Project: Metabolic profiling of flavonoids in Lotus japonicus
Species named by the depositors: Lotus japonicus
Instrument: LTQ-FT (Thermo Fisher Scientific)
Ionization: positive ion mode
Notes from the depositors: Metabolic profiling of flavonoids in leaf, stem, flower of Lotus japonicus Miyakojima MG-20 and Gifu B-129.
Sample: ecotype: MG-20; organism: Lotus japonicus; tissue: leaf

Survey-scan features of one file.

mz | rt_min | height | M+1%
1285.8414 | 44.56 | 1.5e4 | -
1102.0075 | 44.56 | 1.5e4 | -
1143.5973 | 44.56 | 1.5e4 | -
1143.6359 | 44.56 | 1.4e4 | -
1187.6989 | 44.56 | 1.4e4 | -
1143.7473 | 44.56 | 1.3e4 | -
1101.3640 | 44.56 | 1.1e4 | -
1133.3470 | 44.56 | 1.1e4 | -
1142.1566 | 44.57 | 2.1e4 | -
540.6127 | 44.57 | 1.8e4 | -
1233.6850 | 44.57 | 1.5e4 | -
1186.3532 | 44.59 | 2.4e4 | -
1027.9429 | 44.59 | 1.9e4 | -
1233.5642 | 44.59 | 1.6e4 | -
1401.7814 | 44.59 | 1.3e4 | -
1235.3293 | 44.59 | 1.2e4 | -
304.6406 | 44.59 | 1.2e4 | -
533.1294 | 44.59 | 1.0e4 | -
1062.8353 | 44.61 | 2.5e4 | -
1286.2605 | 44.61 | 2.3e4 | -
315.6487 | 44.61 | 2.2e4 | -
994.4919 | 44.61 | 2.2e4 | -
1234.1676 | 44.61 | 1.6e4 | 101
1101.5067 | 44.61 | 1.3e4 | -
558.7691 | 44.61 | 1.1e4 | -
592.8132 | 44.61 | 7.6e3 | -
1027.9080 | 44.62 | 2.6e4 | -
1403.1465 | 44.62 | 1.6e4 | -
1102.0797 | 44.62 | 1.4e4 | -
1188.3263 | 44.62 | 1.1e4 | -
315.6453 | 44.62 | 9.0e3 | -
1100.7562 | 44.64 | 2.5e4 | -
1286.1668 | 44.64 | 2.1e4 | -
1142.2273 | 44.64 | 2.0e4 | -
1186.3914 | 44.64 | 1.8e4 | -
1235.2104 | 44.64 | 1.4e4 | -
311.9947 | 44.64 | 8.8e3 | -
650.7715 | 44.66 | 2.2e4 | -
315.6487 | 44.66 | 2.1e4 | -
1284.9579 | 44.66 | 1.8e4 | -
1336.8676 | 44.66 | 1.6e4 | -
1186.2377 | 44.66 | 1.6e4 | -
1467.9646 | 44.66 | 1.5e4 | -
681.2590 | 44.66 | 1.3e4 | -
1336.7765 | 44.66 | 1.3e4 | -
653.2782 | 44.66 | 1.2e4 | -
1286.2477 | 44.67 | 2.6e4 | -
963.3513 | 44.67 | 2.3e4 | -
1233.9792 | 44.67 | 2.2e4 | -
1142.1936 | 44.67 | 2.2e4 | -
1187.5823 | 44.67 | 2.1e4 | -
1187.2406 | 44.67 | 2.1e4 | -
1186.1986 | 44.67 | 1.9e4 | 109
1287.4671 | 44.67 | 1.8e4 | -
558.2673 | 44.67 | 1.5e4 | -
1286.0081 | 44.67 | 1.5e4 | 142
994.9421 | 44.67 | 1.3e4 | -
994.4265 | 44.67 | 1.3e4 | -
685.2558 | 44.67 | 1.3e4 | -
1340.6154 | 44.69 | 2.4e4 | -
1262.0866 | 44.69 | 2.0e4 | 46
818.9822 | 44.69 | 1.8e4 | -
630.7822 | 44.69 | 1.5e4 | -
550.2702 | 44.69 | 1.4e4 | 81
759.4321 | 44.69 | 1.2e4 | -
673.2730 | 44.69 | 1.2e4 | -
1284.8397 | 44.70 | 2.5e4 | 82
791.4216 | 44.70 | 2.4e4 | -
1286.3773 | 44.70 | 2.1e4 | -
1143.5239 | 44.70 | 2.0e4 | -
994.5227 | 44.70 | 2.0e4 | -
597.3789 | 44.70 | 1.4e4 | -
476.7381 | 44.70 | 1.4e4 | -
1234.8481 | 44.70 | 1.3e4 | -
658.2560 | 44.70 | 9.8e3 | -
1234.1853 | 44.72 | 2.5e4 | -
1188.5418 | 44.72 | 2.3e4 | -
1187.3920 | 44.72 | 1.9e4 | -
1186.4326 | 44.72 | 1.6e4 | -
1234.1197 | 44.72 | 1.6e4 | -
1273.0761 | 44.72 | 1.5e4 | -
1336.8224 | 44.72 | 1.4e4 | -
615.3893 | 44.72 | 8.8e3 | -
1142.3780 | 44.73 | 1.6e4 | -
1285.5774 | 44.73 | 1.6e4 | -
1103.7041 | 44.73 | 9.0e3 | -
1235.0047 | 44.75 | 2.5e4 | -
1247.5689 | 44.75 | 2.4e4 | 72
1142.5986 | 44.75 | 1.6e4 | -
1235.7223 | 44.75 | 1.5e4 | -
1027.4747 | 44.77 | 1.6e4 | -
1141.4143 | 44.77 | 1.4e4 | -
1100.6504 | 44.77 | 1.0e4 | -
1467.6304 | 44.78 | 2.2e4 | -
1187.7739 | 44.78 | 1.8e4 | -
467.1913 | 44.78 | 1.7e4 | -
380.0321 | 44.78 | 1.6e4 | -
1142.8944 | 44.78 | 1.3e4 | -
1100.6851 | 44.78 | 1.2e4 | -
249.2060 | 44.81 | 2.6e4 | -
1284.9222 | 44.81 | 2.1e4 | -
1027.8400 | 44.81 | 1.9e4 | -
994.5859 | 44.81 | 1.8e4 | -
994.6855 | 44.81 | 1.5e4 | -
817.9890 | 44.81 | 1.1e4 | -
1063.4547 | 44.81 | 1.0e4 | -
1063.4204 | 44.83 | 1.5e4 | -
1102.5050 | 44.83 | 9.0e3 | -
1142.4900 | 44.85 | 2.0e4 | -
1285.2561 | 44.85 | 1.8e4 | -
994.4908 | 44.85 | 1.6e4 | -
1101.4017 | 44.85 | 1.4e4 | -
1142.4150 | 44.85 | 1.4e4 | -
1101.4689 | 44.85 | 7.7e3 | -
327.1439 | 44.86 | 1.6e4 | -
1185.2760 | 44.86 | 1.3e4 | -
649.2873 | 44.86 | 9.8e3 | -
1283.9654 | 44.88 | 2.5e4 | -
1143.1545 | 44.88 | 1.7e4 | -
1340.6991 | 44.88 | 1.6e4 | -
1101.6153 | 44.88 | 1.5e4 | -
1142.1938 | 44.88 | 1.4e4 | -
1187.1575 | 44.88 | 1.0e4 | -
397.6718 | 44.88 | 9.9e3 | -
1027.5394 | 44.90 | 2.0e4 | -
1233.4863 | 44.90 | 1.9e4 | -
1186.4717 | 44.90 | 1.9e4 | -
1142.3020 | 44.90 | 1.6e4 | -
1285.7118 | 44.90 | 1.4e4 | -
1285.3403 | 44.91 | 2.1e4 | -
1233.8476 | 44.91 | 2.1e4 | -
1062.7996 | 44.91 | 2.0e4 | -
1100.6145 | 44.91 | 1.3e4 | -
1028.0082 | 44.91 | 1.2e4 | -
1186.7725 | 44.91 | 1.2e4 | -
405.2078 | 44.91 | 9.2e3 | -
1234.4075 | 44.91 | 7.5e3 | -
817.3269 | 44.93 | 1.7e4 | -
397.6736 | 44.93 | 1.3e4 | -
1142.8964 | 44.93 | 1.2e4 | -
1101.6492 | 44.93 | 9.7e3 | -
1401.3738 | 44.94 | 2.0e4 | -
1233.3236 | 44.94 | 1.8e4 | -
1063.3870 | 44.94 | 1.6e4 | -
1340.8778 | 44.94 | 1.3e4 | -
1064.1493 | 44.94 | 1.1e4 | -
1233.7245 | 44.96 | 1.4e4 | -
1285.0491 | 44.96 | 1.2e4 | -
810.8929 | 44.96 | 1.2e4 | -
1232.6111 | 44.96 | 1.2e4 | -
405.4590 | 44.96 | 7.6e3 | -
821.4059 | 44.96 | 6.7e3 | -
1234.7276 | 44.98 | 2.0e4 | -
1143.5985 | 44.98 | 1.0e4 | -
1339.8333 | 44.99 | 2.2e4 | -
540.9469 | 44.99 | 1.8e4 | -
1341.0076 | 44.99 | 1.3e4 | -
1234.0080 | 44.99 | 8.7e3 | -
457.2071 | 44.99 | 8.5e3 | -
811.3397 | 44.99 | 7.3e3 | -
610.2705 | 44.99 | 7.2e3 | -
1185.9287 | 45.01 | 2.3e4 | -
1284.7496 | 45.01 | 1.4e4 | -
1233.7652 | 45.01 | 1.3e4 | -
1233.9292 | 45.01 | 1.2e4 | 109
994.5560 | 45.01 | 1.0e4 | -
1340.4848 | 45.03 | 1.8e4 | -
1467.6272 | 45.03 | 1.6e4 | -
1284.7988 | 45.03 | 1.5e4 | -
1186.1622 | 45.03 | 1.4e4 | -
727.2084 | 45.03 | 1.1e4 | -
1187.2358 | 45.03 | 9.8e3 | -
1285.8792 | 45.03 | 9.6e3 | -
1402.7803 | 45.03 | 7.5e3 | -
1233.4052 | 45.04 | 2.4e4 | -
994.6193 | 45.04 | 1.6e4 | -
963.4752 | 45.04 | 1.2e4 | -
1142.5989 | 45.04 | 1.0e4 | -
1064.6252 | 45.04 | 1.0e4 | -
1234.2902 | 45.04 | 9.5e3 | -
994.6498 | 45.04 | 8.9e3 | -
1285.6739 | 45.04 | 8.9e3 | -
1143.5635 | 45.04 | 8.7e3 | -
1143.7473 | 45.04 | 8.2e3 | -
1233.6829 | 45.06 | 2.0e4 | -
1143.0057 | 45.06 | 1.4e4 | -
1142.2303 | 45.06 | 1.2e4 | -
1468.0051 | 45.06 | 1.1e4 | -
1187.0072 | 45.06 | 1.1e4 | -
1234.8882 | 45.06 | 1.0e4 | -
1287.1305 | 45.06 | 1.0e4 | -
1064.7308 | 45.06 | 7.2e3 | -
1342.6128 | 45.06 | 6.9e3 | -
1187.3901 | 45.08 | 1.6e4 | -
1064.9029 | 45.08 | 8.7e3 | -
1062.7647 | 45.08 | 6.2e3 | -
1233.2874 | 45.09 | 2.4e4 | -
1467.5800 | 45.09 | 1.8e4 | -
1247.5692 | 45.09 | 1.8e4 | 66
1284.7196 | 45.09 | 1.4e4 | -
